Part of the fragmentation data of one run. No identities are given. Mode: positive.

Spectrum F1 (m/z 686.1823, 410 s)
223.0628 64.5
225.0421 29.1
281.0513 15.9
285.0106 21.6
291.2305 20.8
299.0619 88.2
300.0638 17.1
355.0692 100.0
356.0699 33.7
357.0679 24.0
359.0273 17.1
371.1014 21.7
429.0865 15.1
613.4824 21.4

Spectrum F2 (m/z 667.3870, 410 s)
223.0627 33.1
225.0434 18.1
249.1450 33.4
281.0512 11.4
285.0088 33.0
291.2313 18.4
299.0608 68.1
300.0623 13.3
355.0695 100.0
356.0698 26.0
357.0646 10.1
359.0279 12.9
369.2753 10.5
595.4347 16.6

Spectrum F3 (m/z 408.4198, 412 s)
149.1315 8.0
156.1380 11.2
161.1287 6.2
163.1489 5.6
170.1531 7.9
193.0817 5.6
198.1857 9.9
212.1970 7.0
226.2110 7.5
237.1054 5.6
282.2791 6.2
291.2295 6.4
296.2914 5.7
408.4210 100.0

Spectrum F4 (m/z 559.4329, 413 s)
147.1150 1.9
193.1574 1.9
207.1376 1.3
291.2291 3.5
308.2945 5.6
309.2950 1.9
325.3220 8.3
326.3203 1.4
327.2031 1.5
369.2776 1.3
387.2841 1.3
557.4118 2.9
557.4906 1.9
559.4332 100.0

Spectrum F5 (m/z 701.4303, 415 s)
187.1323 11.8
265.1768 76.4
266.1814 10.7
291.2302 39.8
305.2472 13.7
313.2128 15.5
321.2394 19.4
331.2233 29.3
339.2488 100.0
340.2547 22.0
369.2785 27.3
555.4008 66.3
556.4061 20.7
629.4804 16.5

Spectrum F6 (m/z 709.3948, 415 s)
147.1152 19.9
149.1339 10.7
161.1301 9.1
193.1572 6.8
199.1463 6.7
245.2283 9.4
255.2121 8.6
263.2368 9.6
269.1361 24.4
273.2223 19.6
291.2316 100.0
292.2339 25.5
327.2086 21.4
707.4918 16.7

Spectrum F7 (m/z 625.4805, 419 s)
331.2254 28.3
332.2286 5.6
540.0039 11.7
558.0172 4.6
586.4517 4.3
622.0292 100.0
623.0336 25.5
625.4814 49.2

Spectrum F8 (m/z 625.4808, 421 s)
163.1479 2.1
331.2239 52.1
332.2276 11.4
333.2329 2.4
477.9872 3.0
540.0051 4.5
558.0206 2.4
622.0270 48.8
622.4774 2.3
623.0284 12.3
625.4804 100.0

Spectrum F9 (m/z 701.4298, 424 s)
191.1391 10.4
265.1766 71.2
275.2688 12.0
291.2317 40.1
313.2121 9.3
331.2213 17.6
339.2502 96.5
340.2570 13.7
555.4019 100.0
556.4029 24.1
629.4712 23.5
660.5250 10.7
665.4507 12.1
699.5117 20.2

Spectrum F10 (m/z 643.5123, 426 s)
177.0876 100.0
178.0888 9.6
193.1185 46.6
194.1225 6.1
249.1470 7.3
265.1760 4.4
291.2322 6.8
337.2344 61.6
338.2396 12.5
353.2638 5.2
497.3821 25.4
498.3860 6.8

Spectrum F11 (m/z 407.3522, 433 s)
147.1181 17.6
149.1299 23.3
153.1245 18.7
154.1260 29.0
156.1380 33.8
163.1468 24.2
175.1125 18.3
254.2485 18.7
291.2292 44.3
324.3304 19.9
348.3669 24.4
351.1479 19.2
366.3741 100.0

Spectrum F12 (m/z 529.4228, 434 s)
149.1307 61.8
163.1464 67.9
177.1603 25.3
205.1930 42.5
219.2080 27.1
223.2069 80.0
240.2302 100.0
241.2132 49.1
258.2428 44.8
277.2487 27.3
291.2328 44.0
499.4501 29.4
517.4566 37.2
529.4212 35.4

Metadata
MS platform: maXis
Preparation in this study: Chemically synthesized acyl ester mixtures; LC-MS/MS on Bruker maXis HD Q-ToF, Kinetex polar C18 column, water/acetonitrile with 0.1% formic acid gradient, positive mode.
Method: LC-MS/MS, maXis Q-ToF, positive mode
Material: synthetic acyl ester mixture with fatty acid C19:2
Run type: standard
Title: Synthetic mixtures of acyl esters
Repository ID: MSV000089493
